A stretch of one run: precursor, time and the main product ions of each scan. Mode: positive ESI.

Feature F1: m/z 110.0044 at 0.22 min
peak_list = [(82.0085, 59), (84.0119, 5), (86.9878, 74), (87.9879, 13), (97.9824, 9), (100.0194, 96), (101.0211, 28), (104.9981, 100), (105.9983, 5), (110.0044, 45)]

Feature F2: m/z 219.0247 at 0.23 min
peak_list = [(130.0806, 14), (137.9850, 10), (177.0091, 11), (183.0043, 13), (186.0081, 11), (187.0167, 12), (191.0616, 13), (200.0410, 55), (209.0334, 10), (219.0251, 100)]

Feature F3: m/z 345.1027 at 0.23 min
peak_list = [(85.0226, 17), (91.0356, 14), (183.0517, 18), (234.0654, 37), (235.0625, 20), (245.0484, 15), (255.0709, 25), (256.0713, 16), (264.0756, 100), (265.0742, 30)]

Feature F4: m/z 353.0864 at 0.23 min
peak_list = [(85.0232, 21), (127.0354, 17), (200.0420, 27), (245.0484, 46), (263.0588, 33), (264.0759, 81), (272.0657, 100), (273.0762, 51), (281.0655, 26), (353.0915, 58)]

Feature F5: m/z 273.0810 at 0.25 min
peak_list = [(85.0239, 41), (127.0355, 41), (143.0137, 42), (145.0455, 47), (161.0267, 49), (183.0474, 97), (192.0568, 100), (200.0390, 37), (203.0392, 60), (263.0593, 68)]

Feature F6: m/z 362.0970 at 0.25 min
peak_list = [(145.0456, 39), (183.0484, 35), (185.0413, 40), (192.0535, 35), (200.0420, 36), (203.0495, 99), (263.0594, 61), (272.0663, 62), (273.0819, 100), (281.0695, 36)]

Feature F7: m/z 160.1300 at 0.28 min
peak_list = [(101.0557, 13), (110.0055, 3), (114.0512, 6), (130.0320, 4), (135.0276, 3), (136.0173, 3), (142.1163, 4), (142.9217, 3), (148.0376, 6), (160.1302, 100)]

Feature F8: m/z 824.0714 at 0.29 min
peak_list = [(203.0518, 100), (325.1147, 11), (354.0858, 12), (365.1075, 30), (366.1066, 13), (479.0457, 23), (485.0606, 14), (641.0869, 12), (644.0117, 78), (645.0083, 15)]

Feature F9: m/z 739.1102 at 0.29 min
peak_list = [(100.0723, 9), (116.0604, 11), (118.0818, 100), (353.0927, 14), (479.0672, 9), (516.6295, 10), (527.1532, 10), (541.1400, 10), (622.0339, 37), (623.0440, 12)]

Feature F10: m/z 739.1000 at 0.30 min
peak_list = [(101.0574, 19), (118.0819, 100), (118.1569, 12), (402.0074, 8), (414.9742, 8), (477.9899, 15), (487.1700, 8), (622.0220, 51), (638.1785, 10), (736.6349, 8)]

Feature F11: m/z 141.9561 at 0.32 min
peak_list = [(106.9406, 5), (113.9592, 11), (123.0519, 100), (124.0325, 9), (124.0546, 7), (124.0728, 8), (131.9738, 12), (132.9695, 6), (137.0276, 8), (141.9586, 10)]

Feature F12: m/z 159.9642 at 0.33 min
peak_list = [(89.9320, 37), (98.9803, 80), (101.0567, 63), (106.9392, 71), (113.9596, 45), (141.0903, 43), (159.9629, 100)]

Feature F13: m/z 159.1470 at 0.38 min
peak_list = [(86.0924, 21), (97.9232, 7), (99.9427, 8), (117.9558, 6), (128.9465, 22), (135.9411, 6), (141.0128, 8), (142.1219, 44), (159.1473, 100)]

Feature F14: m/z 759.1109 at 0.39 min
peak_list = [(121.0582, 12), (138.0870, 26), (139.0889, 5), (351.9376, 3), (527.1671, 3), (539.9998, 5), (565.8470, 4), (600.0953, 3), (622.0265, 100), (623.0304, 5)]

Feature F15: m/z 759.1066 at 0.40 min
peak_list = [(121.0593, 9), (138.0891, 25), (163.0654, 4), (179.0633, 4), (392.9821, 4), (534.5201, 4), (622.0272, 100), (623.0248, 19), (624.0563, 5), (640.4040, 4)]

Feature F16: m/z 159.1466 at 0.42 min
peak_list = [(86.0916, 6), (106.9874, 3), (113.0199, 2), (124.9990, 5), (128.9472, 4), (131.9717, 2), (142.1203, 19), (143.1231, 2), (146.9578, 4), (159.1464, 100)]

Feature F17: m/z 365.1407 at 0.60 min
peak_list = [(102.0009, 51), (231.0575, 51), (272.8782, 81), (281.0911, 70), (304.9016, 36), (323.9674, 100), (328.0143, 51), (347.0169, 49)]

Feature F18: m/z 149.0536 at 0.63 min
peak_list = [(103.0511, 12), (105.0285, 29), (126.0233, 12), (130.0041, 7), (130.0486, 7), (131.0409, 7), (131.9982, 7), (149.0560, 100)]

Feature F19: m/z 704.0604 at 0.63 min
peak_list = [(398.0708, 6), (433.8620, 7), (476.8359, 6), (512.0140, 9), (545.1399, 6), (576.3063, 7), (638.0425, 7), (643.0226, 9), (644.0106, 100), (645.0118, 26)]

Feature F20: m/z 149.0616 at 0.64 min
peak_list = [(84.9549, 48), (103.0536, 54), (106.9861, 48), (125.0315, 56), (130.0801, 100)]

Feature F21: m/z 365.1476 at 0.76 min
peak_list = [(135.1635, 71), (258.1282, 100), (259.0437, 77), (270.0873, 52), (276.9782, 58), (283.0778, 84), (319.1738, 65), (344.8498, 77), (363.1773, 100)]

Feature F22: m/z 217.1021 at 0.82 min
peak_list = [(105.0360, 6), (157.0736, 6), (172.9403, 5), (174.9732, 5), (190.9567, 11), (192.9397, 6), (197.0093, 6), (199.0164, 7), (217.1020, 100)]

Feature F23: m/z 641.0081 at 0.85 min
peak_list = [(286.9200, 42), (311.9529, 40), (396.9680, 44), (484.8248, 42), (497.9846, 53), (518.0070, 55), (526.9468, 60), (540.0450, 44), (544.8627, 44), (602.0127, 100)]

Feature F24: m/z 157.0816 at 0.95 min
peak_list = [(106.9871, 5), (125.0021, 6), (133.0354, 11), (134.9811, 9), (135.9653, 7), (157.0820, 100)]

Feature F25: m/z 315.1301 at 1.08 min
peak_list = [(105.0255, 13), (130.9303, 4), (149.0572, 100), (150.0626, 18), (173.0520, 4), (222.9751, 3), (233.0809, 3), (252.9505, 4), (256.1245, 5), (256.9370, 3)]

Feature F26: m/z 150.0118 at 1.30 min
peak_list = [(105.0312, 45), (106.0300, 23), (131.9935, 18), (150.0083, 100)]

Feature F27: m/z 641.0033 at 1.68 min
peak_list = [(83.0191, 48), (201.1057, 52), (242.8831, 45), (337.8477, 48), (464.8223, 45), (486.3219, 50), (496.8863, 59), (526.8868, 64), (622.0328, 48), (641.0042, 100)]

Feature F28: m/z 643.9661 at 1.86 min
peak_list = [(517.9206, 43), (552.7699, 30), (567.9435, 29), (603.0046, 54), (621.9703, 32), (641.0013, 100), (642.1992, 32)]

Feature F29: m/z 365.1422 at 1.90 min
peak_list = [(91.0337, 66), (118.0807, 71), (241.0866, 63), (254.8803, 60), (291.0566, 74), (293.0834, 60), (302.0316, 77), (334.0921, 83), (341.7341, 71), (346.1035, 100)]

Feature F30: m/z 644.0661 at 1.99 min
peak_list = [(261.1609, 38), (332.0174, 48), (491.8987, 44), (495.1221, 48), (505.3311, 45), (524.1530, 58), (602.0219, 100), (622.0355, 42), (640.9642, 36), (640.9973, 56)]

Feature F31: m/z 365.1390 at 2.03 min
peak_list = [(163.0233, 8), (167.1028, 11), (201.1048, 11), (246.9232, 6), (263.0054, 7), (296.9786, 7), (309.6720, 8), (323.3829, 8), (342.1721, 7), (365.1343, 100)]

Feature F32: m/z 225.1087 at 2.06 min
peak_list = [(122.9367, 8), (128.9466, 8), (149.0712, 9), (152.0649, 6), (163.1302, 7), (202.9888, 7), (208.1039, 8), (208.9667, 6), (223.1383, 6), (225.1060, 100)]

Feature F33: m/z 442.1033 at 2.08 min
peak_list = [(139.0374, 49), (188.9992, 25), (251.0200, 21), (284.0905, 20), (291.0889, 100), (301.0981, 41), (322.0711, 19), (388.4643, 18), (408.0863, 19), (421.7874, 25)]

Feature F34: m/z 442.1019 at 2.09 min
peak_list = [(116.0651, 25), (139.0372, 100), (147.0394, 41), (155.0757, 19), (225.0995, 21), (227.0230, 24), (291.0835, 89), (292.0894, 29), (347.0538, 22), (416.6824, 24)]

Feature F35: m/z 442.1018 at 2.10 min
peak_list = [(139.0375, 36), (165.0567, 13), (170.9951, 13), (209.0341, 9), (243.0440, 17), (291.0847, 100), (347.0429, 30), (376.0749, 10), (394.9926, 10), (440.1576, 10)]

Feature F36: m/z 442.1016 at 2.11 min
peak_list = [(139.0330, 25), (145.1254, 11), (165.0517, 13), (291.0837, 100), (310.0563, 21), (351.0439, 12), (381.0683, 10), (385.0743, 10), (399.0762, 14), (419.0794, 13)]

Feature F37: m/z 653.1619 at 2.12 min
peak_list = [(139.0399, 9), (165.0496, 6), (264.0281, 5), (291.0837, 11), (337.1061, 100), (338.1096, 25), (339.1131, 6), (445.1096, 6), (479.0941, 14), (599.0971, 5)]

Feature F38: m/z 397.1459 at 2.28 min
peak_list = [(86.0558, 7), (115.9573, 8), (219.0100, 11), (235.0976, 15), (309.0569, 7), (318.0826, 10), (337.1071, 17), (353.0317, 7), (382.0728, 7), (397.1490, 100)]

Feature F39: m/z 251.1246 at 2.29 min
peak_list = [(123.0447, 4), (134.0948, 4), (136.0735, 5), (177.0257, 5), (179.0449, 6), (183.0681, 7), (227.0246, 4), (229.0768, 6), (247.0872, 4), (251.1233, 100)]

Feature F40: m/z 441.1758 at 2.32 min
peak_list = [(165.0903, 8), (309.0459, 6), (310.0931, 10), (330.0458, 6), (353.1953, 6), (385.0916, 11), (388.1748, 8), (402.9933, 9), (432.7047, 6), (441.1721, 100)]

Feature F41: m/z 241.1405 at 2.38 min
peak_list = [(106.0332, 5), (147.0041, 5), (155.0681, 6), (173.0318, 8), (181.0139, 5), (188.0196, 8), (195.1496, 10), (223.1288, 6), (224.1294, 6), (241.1425, 100)]

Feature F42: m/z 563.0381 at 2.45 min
peak_list = [(249.1039, 8), (292.9681, 13), (293.0142, 100), (294.0129, 29), (294.0531, 8), (295.0156, 18), (347.0394, 8), (365.1343, 9), (383.0915, 8), (508.7703, 8)]

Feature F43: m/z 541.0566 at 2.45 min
peak_list = [(156.0138, 30), (267.1530, 11), (270.9929, 13), (271.0309, 100), (281.1329, 26), (283.1505, 22), (284.1505, 13), (337.1143, 11), (460.7768, 11), (530.3997, 11)]

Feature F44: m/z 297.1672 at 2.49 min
peak_list = [(137.1297, 81), (141.0801, 62), (156.0468, 59), (181.0518, 78), (181.1268, 73), (255.0210, 84), (257.0557, 100), (257.2577, 89), (295.1198, 65), (295.1506, 78)]

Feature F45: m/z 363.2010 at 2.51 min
peak_list = [(145.0525, 9), (174.9899, 9), (181.0284, 9), (215.0655, 9), (235.0341, 8), (254.0524, 12), (300.1425, 8), (344.1081, 15), (344.2002, 9), (363.2005, 100)]

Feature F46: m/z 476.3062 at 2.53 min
peak_list = [(133.0826, 47), (136.0629, 26), (233.0774, 30), (277.1125, 35), (279.1369, 77), (297.1479, 45), (337.1114, 30), (379.0247, 25), (459.2788, 100), (476.3133, 75)]

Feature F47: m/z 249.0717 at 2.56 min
peak_list = [(157.0665, 8), (159.0771, 11), (163.0856, 8), (177.0520, 10), (178.0628, 10), (187.0586, 7), (216.9665, 8), (217.0882, 12), (228.0810, 8), (249.0757, 100)]

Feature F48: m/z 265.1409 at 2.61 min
peak_list = [(141.0639, 11), (143.0996, 12), (148.0199, 10), (189.0969, 10), (210.0423, 11), (234.0745, 12), (239.0817, 10), (241.1348, 14), (249.1090, 100), (265.1382, 95)]

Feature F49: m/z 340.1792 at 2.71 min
peak_list = [(163.0695, 9), (199.0872, 7), (240.0783, 8), (243.0711, 11), (297.1028, 8), (318.1041, 7), (330.2178, 7), (338.1093, 70), (338.1668, 10), (340.1779, 100)]

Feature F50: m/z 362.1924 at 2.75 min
peak_list = [(133.0737, 7), (144.0793, 9), (216.1091, 7), (245.0314, 7), (260.1982, 9), (268.9945, 7), (308.9958, 7), (310.0854, 10), (347.0835, 8), (362.1905, 100)]

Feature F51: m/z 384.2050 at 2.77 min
peak_list = [(210.1203, 3), (239.0291, 2), (253.1409, 3), (296.1692, 2), (352.6614, 2), (365.1984, 2), (381.6988, 5), (382.1958, 5), (382.2292, 3), (384.2032, 100)]

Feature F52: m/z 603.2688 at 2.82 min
peak_list = [(227.0572, 4), (245.0693, 20), (263.0784, 19), (415.0936, 5), (415.1636, 100), (416.1670, 28), (417.1629, 4), (433.1800, 6), (459.1244, 6), (601.2828, 5)]

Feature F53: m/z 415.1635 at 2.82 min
peak_list = [(89.0601, 10), (133.0817, 15), (166.0905, 12), (188.1080, 10), (227.0616, 12), (232.1274, 10), (245.0682, 24), (263.0772, 47), (413.2107, 24), (415.1650, 100)]

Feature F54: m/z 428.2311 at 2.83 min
peak_list = [(89.0566, 5), (91.0597, 3), (151.0728, 4), (232.0719, 7), (326.0869, 3), (337.0966, 3), (344.3105, 3), (394.0293, 4), (426.2248, 4), (428.2285, 100)]

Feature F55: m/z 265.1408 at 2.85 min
peak_list = [(162.0358, 3), (167.1040, 2), (186.9672, 3), (193.1034, 3), (209.1154, 7), (223.1315, 3), (235.0750, 3), (247.1352, 3), (251.1233, 3), (265.1391, 100)]

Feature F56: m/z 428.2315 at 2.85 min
peak_list = [(89.0576, 27), (103.0665, 10), (133.0840, 64), (144.0760, 12), (177.1081, 25), (178.1133, 11), (221.1353, 13), (243.1498, 11), (315.1696, 9), (428.2315, 100)]

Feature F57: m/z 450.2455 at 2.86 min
peak_list = [(90.0602, 2), (133.0858, 3), (265.2578, 2), (311.1374, 2), (439.2534, 2), (439.7489, 3), (447.2270, 3), (447.7371, 6), (448.2256, 2), (450.2433, 100)]

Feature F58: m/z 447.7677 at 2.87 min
peak_list = [(89.0548, 68), (133.0833, 91), (155.0990, 74), (166.0898, 66), (172.0565, 66), (188.1021, 100), (249.1497, 75), (308.1211, 70), (407.0533, 79), (439.2515, 83)]

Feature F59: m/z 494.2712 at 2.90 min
peak_list = [(254.1426, 5), (269.1202, 4), (276.1498, 3), (436.9362, 3), (483.7736, 5), (491.2610, 11), (491.7791, 4), (491.8063, 5), (492.2725, 3), (494.2704, 100)]

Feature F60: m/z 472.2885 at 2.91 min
peak_list = [(89.0548, 90), (102.0622, 40), (124.0751, 50), (133.0828, 94), (199.1225, 41), (221.1379, 100), (276.1315, 27), (279.1372, 37), (469.2645, 31), (470.2784, 29)]

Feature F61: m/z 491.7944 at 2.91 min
peak_list = [(89.0567, 100), (107.0646, 62), (151.0364, 79), (232.1208, 66), (276.1546, 77), (297.1407, 66), (426.1071, 62), (431.1789, 83), (484.7903, 94), (489.9067, 62)]

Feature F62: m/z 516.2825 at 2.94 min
peak_list = [(89.0554, 6), (133.0823, 6), (177.1310, 5), (211.1711, 10), (233.0775, 13), (283.0241, 7), (285.0658, 5), (306.1524, 8), (513.7751, 5), (516.2830, 100)]

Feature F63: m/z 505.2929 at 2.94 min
peak_list = [(166.0856, 9), (215.0195, 13), (233.0766, 14), (249.0416, 9), (267.0520, 31), (285.0644, 12), (295.0482, 94), (313.0584, 100), (314.0647, 22), (459.1312, 22)]

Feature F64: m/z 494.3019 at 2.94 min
peak_list = [(215.0210, 20), (267.0550, 41), (285.0207, 14), (285.0652, 49), (301.0951, 35), (303.0296, 100), (304.0300, 17), (305.0204, 15), (459.1318, 47), (460.1362, 15)]

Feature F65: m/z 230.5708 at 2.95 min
peak_list = [(105.0288, 100), (150.0591, 19), (160.9902, 14), (163.0237, 15), (179.0022, 19), (181.0387, 15), (197.0101, 34), (207.0511, 30), (215.0215, 33), (225.0645, 24)]

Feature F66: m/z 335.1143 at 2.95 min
peak_list = [(105.0297, 6), (160.9869, 2), (163.0245, 2), (207.0542, 3), (230.0694, 100), (231.0699, 8), (249.0410, 2), (267.0550, 8), (285.0658, 4), (295.0432, 2)]

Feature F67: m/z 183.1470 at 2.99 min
peak_list = [(76.9990, 8), (100.9386, 7), (141.9584, 12), (156.1357, 100), (159.9779, 7), (160.9821, 6), (161.0948, 19), (175.0841, 7), (177.9779, 11), (183.1461, 72)]

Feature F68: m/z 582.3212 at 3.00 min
peak_list = [(89.0547, 10), (133.0813, 7), (267.1488, 6), (337.1109, 7), (393.8744, 6), (421.1614, 8), (572.3279, 6), (579.3150, 13), (579.3623, 11), (582.3240, 100)]

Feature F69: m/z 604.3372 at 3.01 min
peak_list = [(133.0875, 5), (210.1125, 5), (337.1033, 5), (466.0514, 5), (505.4516, 5), (568.7991, 5), (582.0788, 5), (601.3240, 10), (601.8353, 5), (604.3339, 100)]

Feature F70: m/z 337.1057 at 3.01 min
peak_list = [(152.1403, 1), (178.1202, 1), (226.1156, 2), (252.9997, 1), (259.0823, 1), (268.0952, 1), (321.1201, 2), (335.1207, 2), (335.1791, 16), (337.1048, 100)]

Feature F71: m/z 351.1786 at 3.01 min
peak_list = [(121.0566, 16), (154.9913, 11), (181.0448, 19), (235.0919, 66), (253.9852, 13), (278.1065, 17), (349.0971, 13), (349.1486, 16), (349.1977, 22), (351.1766, 100)]

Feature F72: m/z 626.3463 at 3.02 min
peak_list = [(289.9424, 3), (413.9876, 3), (456.9875, 2), (541.0026, 3), (622.0292, 6), (623.0313, 100), (623.8938, 2), (624.0337, 25), (624.3699, 3), (626.3519, 27)]

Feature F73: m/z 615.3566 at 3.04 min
peak_list = [(133.0818, 51), (177.1082, 49), (213.0152, 29), (375.1075, 30), (393.2340, 54), (452.7706, 28), (553.0139, 29), (596.3284, 44), (611.8228, 29), (613.2968, 100)]

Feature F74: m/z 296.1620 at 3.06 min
peak_list = [(125.0803, 48), (126.0900, 100), (127.0706, 19), (129.0953, 25), (143.1075, 20), (155.0691, 22), (183.0285, 20), (211.0748, 47), (211.1308, 23), (285.0664, 26)]

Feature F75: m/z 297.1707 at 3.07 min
peak_list = [(83.0797, 41), (123.0406, 14), (124.0692, 32), (125.0776, 16), (126.0869, 100), (169.0846, 14), (225.1355, 16), (271.1483, 14), (295.1497, 13), (297.1702, 81)]

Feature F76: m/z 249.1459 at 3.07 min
peak_list = [(129.0502, 10), (147.0468, 7), (163.0551, 5), (176.9741, 7), (183.0998, 7), (187.0258, 4), (201.0413, 6), (217.0865, 4), (220.0252, 5), (249.1459, 100)]

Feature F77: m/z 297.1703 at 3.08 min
peak_list = [(83.0808, 73), (124.0746, 35), (125.0760, 34), (126.0872, 100), (134.0929, 25), (180.1021, 25), (212.1283, 25), (280.1937, 33), (285.1557, 50), (295.1546, 61)]

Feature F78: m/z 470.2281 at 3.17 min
peak_list = [(221.1440, 17), (225.1048, 12), (305.1858, 14), (311.2239, 12), (345.1423, 100), (346.1389, 24), (451.2281, 17), (467.2471, 13), (468.2604, 12), (470.2288, 43)]

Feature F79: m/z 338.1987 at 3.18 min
peak_list = [(124.0732, 24), (153.0889, 26), (209.1574, 23), (277.1203, 25), (280.0186, 25), (286.1016, 23), (321.1679, 26), (326.1443, 23), (336.1906, 26), (338.1990, 100)]

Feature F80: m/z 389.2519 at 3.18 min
peak_list = [(125.0765, 8), (165.0914, 8), (168.0763, 10), (183.1040, 8), (279.1393, 10), (305.9416, 13), (327.0986, 12), (349.0078, 12), (387.1509, 9), (389.2495, 100)]

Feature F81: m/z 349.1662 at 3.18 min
peak_list = [(167.9468, 11), (275.1278, 22), (283.8734, 12), (287.1269, 13), (289.1624, 13), (291.9724, 13), (335.2081, 13), (347.1600, 15), (347.1891, 13), (349.1642, 100)]

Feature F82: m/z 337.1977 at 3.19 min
peak_list = [(95.0059, 4), (125.0478, 5), (170.0760, 5), (195.1716, 4), (293.1165, 3), (315.1545, 4), (327.1226, 4), (335.1826, 17), (335.2353, 5), (337.1979, 100)]

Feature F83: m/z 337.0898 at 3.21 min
peak_list = [(126.0911, 52), (155.1043, 61), (159.1151, 43), (218.0920, 39), (223.0279, 28), (231.9896, 42), (238.1704, 29), (257.0723, 43), (261.1474, 29), (335.1876, 100)]

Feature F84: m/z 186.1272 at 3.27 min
peak_list = [(83.0797, 9), (99.0614, 8), (114.0295, 9), (121.0655, 8), (127.0953, 10), (145.1026, 50), (163.1122, 100), (168.1174, 8), (172.9585, 11), (181.1225, 36)]

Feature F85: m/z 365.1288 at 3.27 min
peak_list = [(162.0970, 20), (204.0729, 20), (271.0836, 18), (281.0227, 19), (301.0302, 23), (334.1798, 19), (337.1906, 16), (344.1449, 26), (363.1439, 19), (363.2158, 100)]

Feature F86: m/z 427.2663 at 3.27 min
peak_list = [(101.0552, 9), (141.1454, 6), (230.0734, 8), (266.0617, 8), (289.1465, 8), (293.2073, 8), (296.1281, 10), (407.2179, 7), (425.2111, 23), (427.2662, 100)]

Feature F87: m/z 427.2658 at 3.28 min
peak_list = [(125.0845, 11), (133.9670, 12), (155.0853, 10), (181.1201, 10), (301.1851, 10), (351.1307, 11), (409.1221, 11), (424.9165, 13), (425.2329, 41), (427.2642, 100)]

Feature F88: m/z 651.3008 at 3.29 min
peak_list = [(145.0819, 13), (187.1121, 12), (247.1461, 12), (281.1557, 12), (282.1811, 11), (335.1826, 18), (336.1882, 14), (337.1024, 100), (338.1022, 24), (649.3608, 16)]

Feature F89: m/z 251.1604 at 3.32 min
peak_list = [(121.0956, 8), (192.9345, 5), (195.0623, 7), (221.0737, 8), (222.1068, 11), (223.1016, 9), (233.1504, 7), (237.0818, 6), (249.0839, 5), (251.1637, 100)]

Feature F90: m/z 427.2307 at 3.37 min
peak_list = [(117.0886, 11), (153.1243, 7), (204.0537, 7), (211.0871, 9), (231.1387, 7), (387.2097, 7), (408.2616, 7), (419.7388, 8), (425.2486, 10), (427.2343, 100)]

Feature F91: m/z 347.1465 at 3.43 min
peak_list = [(201.1681, 8), (240.0536, 8), (262.0112, 10), (265.2296, 9), (279.1145, 9), (293.2081, 13), (328.1583, 9), (329.2214, 8), (345.1688, 9), (347.1508, 100)]

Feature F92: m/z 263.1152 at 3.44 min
peak_list = [(139.0715, 3), (230.1148, 2), (233.0921, 2), (235.0582, 2), (241.0979, 2), (253.1077, 2), (259.3272, 2), (261.1082, 100), (263.1146, 45)]

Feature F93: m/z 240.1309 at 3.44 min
peak_list = [(99.0751, 1), (105.0298, 15), (106.0328, 2), (117.0862, 13), (118.0900, 1), (123.0396, 4), (163.0732, 100), (164.0753, 7)]

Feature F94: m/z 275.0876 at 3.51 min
peak_list = [(141.0690, 9), (147.0681, 10), (174.9971, 10), (192.9990, 11), (197.0756, 11), (205.1169, 9), (237.0872, 10), (252.9659, 10), (256.1194, 12), (275.0876, 100)]

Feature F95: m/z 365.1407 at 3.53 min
peak_list = [(198.0767, 72), (261.0993, 66), (265.1130, 70), (291.1787, 100), (313.0240, 50), (325.9607, 50), (337.1839, 78), (347.2210, 52), (347.3031, 50), (348.2594, 56)]

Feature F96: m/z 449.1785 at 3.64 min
peak_list = [(80.0489, 3), (135.1133, 4), (209.1104, 4), (276.1285, 4), (333.0837, 5), (372.8503, 4), (447.2363, 7), (447.2729, 8), (447.3297, 4), (449.1805, 100)]

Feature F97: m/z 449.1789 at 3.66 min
peak_list = [(149.0209, 12), (149.0591, 15), (171.1161, 6), (184.0674, 5), (233.0730, 6), (237.0793, 8), (333.0919, 6), (385.1292, 7), (447.2920, 7), (449.1790, 100)]

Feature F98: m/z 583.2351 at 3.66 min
peak_list = [(359.0074, 11), (464.7205, 12), (478.7005, 13), (523.1354, 12), (523.2220, 34), (551.2919, 12), (558.0276, 13), (580.3571, 19), (581.3274, 15), (583.2416, 100)]

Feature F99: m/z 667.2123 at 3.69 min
peak_list = [(335.1863, 4), (335.2132, 5), (337.1031, 58), (337.1980, 4), (338.1108, 7), (353.0998, 100), (354.1041, 18), (355.1122, 7), (594.8596, 4), (665.2954, 5)]

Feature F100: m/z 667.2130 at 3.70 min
peak_list = [(207.1218, 6), (337.0988, 38), (338.0803, 11), (347.0980, 7), (353.1002, 100), (354.1057, 56), (355.1069, 9), (392.1373, 7), (444.2722, 7), (531.7050, 7)]

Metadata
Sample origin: Homo sapiens
Instrument: maXis
Sample: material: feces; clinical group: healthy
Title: DrugMetabolism
Accession: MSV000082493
